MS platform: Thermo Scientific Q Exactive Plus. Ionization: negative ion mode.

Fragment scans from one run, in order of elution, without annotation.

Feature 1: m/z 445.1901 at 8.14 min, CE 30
FAINT, 0-8% | 61.988
INTENSE, 33-100% | 96.960; 445.190

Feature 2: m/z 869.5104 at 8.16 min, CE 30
INTENSE, 33-100% | 70.623; 75.555; 81.003; 86.227; 141.242; 147.018; 182.540; 258.025; 272.637

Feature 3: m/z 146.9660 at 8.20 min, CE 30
FAINT, 0-8% | 87.925
MODERATE, 8-33% | 102.949; 123.947
INTENSE, 33-100% | 61.988

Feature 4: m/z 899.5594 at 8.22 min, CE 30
INTENSE, 33-100% | 88.935; 94.129; 149.831; 182.784; 352.029; 763.057

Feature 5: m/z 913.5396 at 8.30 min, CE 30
MODERATE, 8-33% | 71.442; 122.748; 155.699; 267.288; 296.384; 357.712; 457.438
INTENSE, 33-100% | 97.438

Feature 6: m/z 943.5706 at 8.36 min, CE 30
INTENSE, 33-100% | 136.857; 178.170; 343.040; 455.504; 475.072

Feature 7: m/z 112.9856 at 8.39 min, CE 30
INTENSE, 33-100% | 61.707; 76.917; 79.527

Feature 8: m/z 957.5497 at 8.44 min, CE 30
INTENSE, 33-100% | 222.926; 243.835; 396.327; 426.740; 589.065; 602.797; 735.629; 772.164; 854.277

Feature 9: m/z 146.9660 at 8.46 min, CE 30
FAINT, 0-8% | 87.925
MODERATE, 8-33% | 102.949
INTENSE, 33-100% | 61.988

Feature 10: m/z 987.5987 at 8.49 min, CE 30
INTENSE, 33-100% | 563.119; 619.199; 771.588; 772.619

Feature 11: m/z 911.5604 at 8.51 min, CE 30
FAINT, 0-8% | 72.993; 105.056; 139.153; 156.985; 246.150; 281.163; 435.733; 463.759
MODERATE, 8-33% | 101.024
INTENSE, 33-100% | 911.559

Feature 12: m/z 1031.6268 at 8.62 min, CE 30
INTENSE, 33-100% | 86.123; 307.238; 317.203; 443.252; 686.286; 832.161; 844.598

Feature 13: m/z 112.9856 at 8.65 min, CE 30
INTENSE, 33-100% | 63.128; 78.256; 83.466

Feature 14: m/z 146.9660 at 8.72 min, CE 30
FAINT, 0-8% | 123.946
MODERATE, 8-33% | 87.925; 102.949
INTENSE, 33-100% | 61.988

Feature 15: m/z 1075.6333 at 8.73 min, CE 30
INTENSE, 33-100% | 77.890; 84.946; 161.015; 197.179; 218.877; 806.107

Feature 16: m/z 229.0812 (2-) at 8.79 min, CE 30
FAINT, 0-8% | 68.158; 72.993; 75.009; 80.736; 97.441; 103.869; 197.074; 221.786; 339.125; 384.155; 413.163
MODERATE, 8-33% | 96.960; 383.153
INTENSE, 33-100% | 229.081

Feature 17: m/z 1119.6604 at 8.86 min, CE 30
INTENSE, 33-100% | 125.917; 142.896; 244.768; 521.207; 616.547; 772.734; 814.779

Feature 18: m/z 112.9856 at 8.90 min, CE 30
MODERATE, 8-33% | 50.876; 52.510; 58.988; 61.299; 73.309; 79.146; 103.729
INTENSE, 33-100% | 68.302; 97.440

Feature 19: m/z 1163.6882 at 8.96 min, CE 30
INTENSE, 33-100% | 161.981; 352.199; 392.884; 522.047

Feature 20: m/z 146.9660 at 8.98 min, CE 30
FAINT, 0-8% | 87.925
MODERATE, 8-33% | 102.949
INTENSE, 33-100% | 61.988

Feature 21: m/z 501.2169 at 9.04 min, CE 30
MODERATE, 8-33% | 96.960
INTENSE, 33-100% | 501.216

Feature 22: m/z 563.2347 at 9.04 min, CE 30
INTENSE, 33-100% | 59.995; 67.908; 193.071; 331.737; 535.826

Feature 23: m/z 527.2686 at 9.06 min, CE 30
FAINT, 0-8% | 67.952; 93.046; 96.960; 162.096; 203.101
INTENSE, 33-100% | 527.268

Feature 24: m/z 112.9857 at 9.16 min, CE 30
INTENSE, 33-100% | 50.663; 57.461; 62.000; 69.354; 91.108

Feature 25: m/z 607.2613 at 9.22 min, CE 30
INTENSE, 33-100% | 61.988; 160.967; 259.182; 269.933; 420.661; 431.032; 572.165

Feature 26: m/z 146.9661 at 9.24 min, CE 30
FAINT, 0-8% | 123.947
MODERATE, 8-33% | 102.949
INTENSE, 33-100% | 61.988

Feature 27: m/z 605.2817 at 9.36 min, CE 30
FAINT, 0-8% | 59.014; 61.988; 105.056
INTENSE, 33-100% | 121.029; 605.282

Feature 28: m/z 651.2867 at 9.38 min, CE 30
INTENSE, 33-100% | 61.988; 63.090; 74.979; 150.963; 164.070; 651.278

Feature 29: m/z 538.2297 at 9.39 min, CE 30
FAINT, 0-8% | 67.897
MODERATE, 8-33% | 538.233
INTENSE, 33-100% | 61.988

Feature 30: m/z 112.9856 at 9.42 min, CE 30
INTENSE, 33-100% | 85.064; 97.437; 97.572

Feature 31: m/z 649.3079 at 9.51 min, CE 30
FAINT, 0-8% | 105.056
MODERATE, 8-33% | 59.014
INTENSE, 33-100% | 121.030; 649.309

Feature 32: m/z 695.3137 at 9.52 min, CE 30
MODERATE, 8-33% | 58.025
INTENSE, 33-100% | 73.950; 79.996; 315.328; 345.932; 346.093; 346.691; 347.091; 474.250; 530.779; 649.256; 650.249

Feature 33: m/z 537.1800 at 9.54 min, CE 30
FAINT, 0-8% | 61.988; 155.071
MODERATE, 8-33% | 457.224
INTENSE, 33-100% | 96.960; 537.180

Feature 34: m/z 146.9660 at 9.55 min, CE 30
FAINT, 0-8% | 70.413
MODERATE, 8-33% | 87.925; 102.949
INTENSE, 33-100% | 61.988

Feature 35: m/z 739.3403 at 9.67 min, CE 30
MODERATE, 8-33% | 66.971; 166.858; 466.537
INTENSE, 33-100% | 67.886

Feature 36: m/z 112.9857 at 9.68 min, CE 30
INTENSE, 33-100% | 53.011; 75.408; 76.639; 87.152; 109.391

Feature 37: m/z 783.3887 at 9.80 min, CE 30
MODERATE, 8-33% | 85.886; 122.156; 148.073; 268.044; 524.957; 772.692
INTENSE, 33-100% | 67.909

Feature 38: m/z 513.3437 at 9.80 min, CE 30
MODERATE, 8-33% | 185.975; 201.957; 261.276; 264.997; 408.212; 475.939
INTENSE, 33-100% | 513.351

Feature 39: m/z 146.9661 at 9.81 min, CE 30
FAINT, 0-8% | 87.925; 123.947
MODERATE, 8-33% | 102.949
INTENSE, 33-100% | 61.988

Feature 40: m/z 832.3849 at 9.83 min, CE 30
FAINT, 0-8% | 143.050; 513.912; 527.179; 528.257
MODERATE, 8-33% | 222.000; 223.007; 237.010; 401.083; 529.182
INTENSE, 33-100% | 236.002; 528.182; 832.384

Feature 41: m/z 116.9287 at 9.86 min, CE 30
INTENSE, 33-100% | 68.049; 68.861; 72.486; 74.614

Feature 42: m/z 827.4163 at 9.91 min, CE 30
INTENSE, 33-100% | 58.942; 142.029; 255.999; 266.245; 267.071; 379.404; 476.550; 529.760; 616.335

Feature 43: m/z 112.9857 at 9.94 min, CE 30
INTENSE, 33-100% | 51.271; 97.439

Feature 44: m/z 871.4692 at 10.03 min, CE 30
MODERATE, 8-33% | 64.474; 68.130; 68.583; 70.189; 108.630; 173.496; 767.501; 772.679
INTENSE, 33-100% | 68.134; 97.441

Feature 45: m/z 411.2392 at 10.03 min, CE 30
FAINT, 0-8% | 194.918; 287.074
MODERATE, 8-33% | 365.236
INTENSE, 33-100% | 411.242

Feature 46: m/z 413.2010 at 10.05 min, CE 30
MODERATE, 8-33% | 96.960
INTENSE, 33-100% | 413.201

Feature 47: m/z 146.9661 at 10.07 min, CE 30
MODERATE, 8-33% | 102.949
INTENSE, 33-100% | 61.988

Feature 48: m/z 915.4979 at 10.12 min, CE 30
INTENSE, 33-100% | 97.016; 229.106; 544.168; 747.529

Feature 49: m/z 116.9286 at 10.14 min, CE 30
INTENSE, 33-100% | 59.055; 85.881; 96.036; 104.879

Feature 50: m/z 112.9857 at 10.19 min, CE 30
MODERATE, 8-33% | 63.046; 69.939; 78.799; 80.539; 94.742; 95.268; 96.202; 97.444; 101.646
INTENSE, 33-100% | 67.870; 97.437

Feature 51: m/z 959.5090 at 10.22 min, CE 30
MODERATE, 8-33% | 74.146; 82.381; 90.286; 139.353; 228.130
INTENSE, 33-100% | 68.254; 97.439; 772.665

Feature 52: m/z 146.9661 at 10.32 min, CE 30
FAINT, 0-8% | 87.925
MODERATE, 8-33% | 102.949
INTENSE, 33-100% | 61.988

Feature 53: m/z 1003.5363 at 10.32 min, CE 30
INTENSE, 33-100% | 189.022; 315.696; 379.362; 453.417

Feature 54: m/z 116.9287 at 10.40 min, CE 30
INTENSE, 33-100% | 50.993; 63.400; 85.073; 93.256; 112.334

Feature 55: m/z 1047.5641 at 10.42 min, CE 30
INTENSE, 33-100% | 499.507; 509.951; 745.012; 774.111

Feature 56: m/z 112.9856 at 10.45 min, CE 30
MODERATE, 8-33% | 63.974; 89.978; 109.143
INTENSE, 33-100% | 67.935; 67.939

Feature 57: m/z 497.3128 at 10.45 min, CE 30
FAINT, 0-8% | 61.988; 82.928; 83.885; 128.887; 193.176; 211.785
MODERATE, 8-33% | 451.306
INTENSE, 33-100% | 497.316

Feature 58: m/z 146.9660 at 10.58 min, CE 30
FAINT, 0-8% | 87.925
MODERATE, 8-33% | 102.949
INTENSE, 33-100% | 61.988

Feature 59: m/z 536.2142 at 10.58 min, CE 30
FAINT, 0-8% | 473.221
INTENSE, 33-100% | 61.988

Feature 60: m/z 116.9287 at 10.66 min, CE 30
MODERATE, 8-33% | 65.107; 68.122; 68.158; 83.067; 107.180
INTENSE, 33-100% | 67.965; 97.439

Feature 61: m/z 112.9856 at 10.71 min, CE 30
INTENSE, 33-100% | 51.828; 57.916; 59.001; 62.217; 62.429; 62.864; 95.074

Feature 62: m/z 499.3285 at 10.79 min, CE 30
FAINT, 0-8% | 80.884; 141.912; 212.862; 289.971; 486.266
MODERATE, 8-33% | 61.989
INTENSE, 33-100% | 67.933; 499.333

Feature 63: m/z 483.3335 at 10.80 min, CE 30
INTENSE, 33-100% | 96.960; 147.974; 255.234; 313.853; 469.771

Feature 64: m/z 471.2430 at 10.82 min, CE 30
FAINT, 0-8% | 59.014; 109.029; 299.131
INTENSE, 33-100% | 96.960; 471.246

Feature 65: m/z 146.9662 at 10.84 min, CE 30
FAINT, 0-8% | 87.925
MODERATE, 8-33% | 102.949
INTENSE, 33-100% | 61.988

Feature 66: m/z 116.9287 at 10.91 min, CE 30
INTENSE, 33-100% | 63.196; 100.639; 105.630

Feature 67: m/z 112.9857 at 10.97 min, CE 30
MODERATE, 8-33% | 58.962; 60.214; 71.074; 108.143
INTENSE, 33-100% | 68.568; 97.441

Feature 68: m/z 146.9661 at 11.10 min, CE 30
FAINT, 0-8% | 87.926
MODERATE, 8-33% | 102.949
INTENSE, 33-100% | 61.988

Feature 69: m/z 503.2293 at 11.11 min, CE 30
FAINT, 0-8% | 55.917; 77.894; 85.109; 373.728; 443.793
INTENSE, 33-100% | 503.229

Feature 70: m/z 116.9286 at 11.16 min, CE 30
INTENSE, 33-100% | 63.761

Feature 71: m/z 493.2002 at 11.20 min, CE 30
FAINT, 0-8% | 114.890; 192.962; 386.433; 408.232
MODERATE, 8-33% | 449.326
INTENSE, 33-100% | 493.202

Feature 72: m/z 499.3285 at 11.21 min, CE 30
FAINT, 0-8% | 66.983; 76.900; 130.838; 326.207; 401.953
MODERATE, 8-33% | 61.988
INTENSE, 33-100% | 499.335

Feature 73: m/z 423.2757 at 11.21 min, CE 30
FAINT, 0-8% | 59.014; 68.100; 74.003; 75.067; 91.056; 165.103; 179.053; 335.261; 359.262; 361.241; 377.273; 379.252; 405.231
INTENSE, 33-100% | 423.279

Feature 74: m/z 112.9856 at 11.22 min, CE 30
INTENSE, 33-100% | 57.566; 67.562; 68.879; 69.044; 97.438

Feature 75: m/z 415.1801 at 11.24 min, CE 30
FAINT, 0-8% | 96.960; 120.013; 178.824; 253.216; 279.197; 397.260; 402.113
INTENSE, 33-100% | 415.180

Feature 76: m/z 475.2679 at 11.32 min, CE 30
FAINT, 0-8% | 61.988
MODERATE, 8-33% | 59.014; 345.283; 408.287
INTENSE, 33-100% | 407.280; 475.273

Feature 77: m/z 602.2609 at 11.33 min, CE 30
FAINT, 0-8% | 250.886; 457.222; 518.245; 548.263
MODERATE, 8-33% | 143.991; 517.241
INTENSE, 33-100% | 59.014; 61.988

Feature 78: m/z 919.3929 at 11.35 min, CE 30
FAINT, 0-8% | 402.090; 428.005; 458.224; 473.256; 626.467; 771.845; 915.047
MODERATE, 8-33% | 121.030; 313.073; 355.192; 401.089; 457.225; 518.248
INTENSE, 33-100% | 517.245

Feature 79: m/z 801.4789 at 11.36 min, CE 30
FAINT, 0-8% | 79.983; 89.054; 328.204; 342.221; 423.722; 464.482; 564.117; 640.685; 736.544; 772.631
MODERATE, 8-33% | 68.009
INTENSE, 33-100% | 801.479

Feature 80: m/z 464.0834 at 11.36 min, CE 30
FAINT, 0-8% | 58.922; 270.292; 277.863; 364.705; 376.199; 401.086
MODERATE, 8-33% | 96.960; 291.171; 420.191
INTENSE, 33-100% | 61.988

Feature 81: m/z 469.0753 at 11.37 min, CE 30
FAINT, 0-8% | 61.988; 169.897
MODERATE, 8-33% | 67.922; 181.066; 225.056; 357.062; 379.044; 402.092; 469.077
INTENSE, 33-100% | 67.918; 96.960; 121.030; 313.072; 401.088

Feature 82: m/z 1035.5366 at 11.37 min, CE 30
FAINT, 0-8% | 473.254; 475.234
MODERATE, 8-33% | 355.192; 457.223; 518.248
INTENSE, 33-100% | 517.245

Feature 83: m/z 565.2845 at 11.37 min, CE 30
FAINT, 0-8% | 103.034; 148.001; 535.236
INTENSE, 33-100% | 565.285

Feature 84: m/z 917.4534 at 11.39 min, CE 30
MODERATE, 8-33% | 79.957; 400.154
INTENSE, 33-100% | 399.149

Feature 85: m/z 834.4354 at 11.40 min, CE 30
FAINT, 0-8% | 138.023
MODERATE, 8-33% | 317.162
INTENSE, 33-100% | 316.159

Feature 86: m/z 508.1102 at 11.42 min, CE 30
INTENSE, 33-100% | 61.988

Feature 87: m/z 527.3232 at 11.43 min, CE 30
FAINT, 0-8% | 50.076; 60.956; 290.255; 336.141; 490.351
MODERATE, 8-33% | 59.014; 61.989; 96.960; 363.256; 377.272; 407.282; 509.317
INTENSE, 33-100% | 527.330

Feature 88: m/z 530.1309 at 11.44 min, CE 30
MODERATE, 8-33% | 69.040; 92.033; 245.212; 465.720; 470.054
INTENSE, 33-100% | 61.988; 84.009; 96.960

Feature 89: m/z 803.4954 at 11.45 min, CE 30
FAINT, 0-8% | 89.866; 124.077; 223.987; 233.168; 291.171; 342.221; 499.297; 545.013; 549.347; 552.118; 741.678; 771.810; 772.710
INTENSE, 33-100% | 803.496

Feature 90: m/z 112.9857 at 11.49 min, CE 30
INTENSE, 33-100% | 54.941; 58.957

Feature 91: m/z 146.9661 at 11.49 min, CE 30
FAINT, 0-8% | 58.959; 87.925
MODERATE, 8-33% | 67.882; 102.949
INTENSE, 33-100% | 61.988
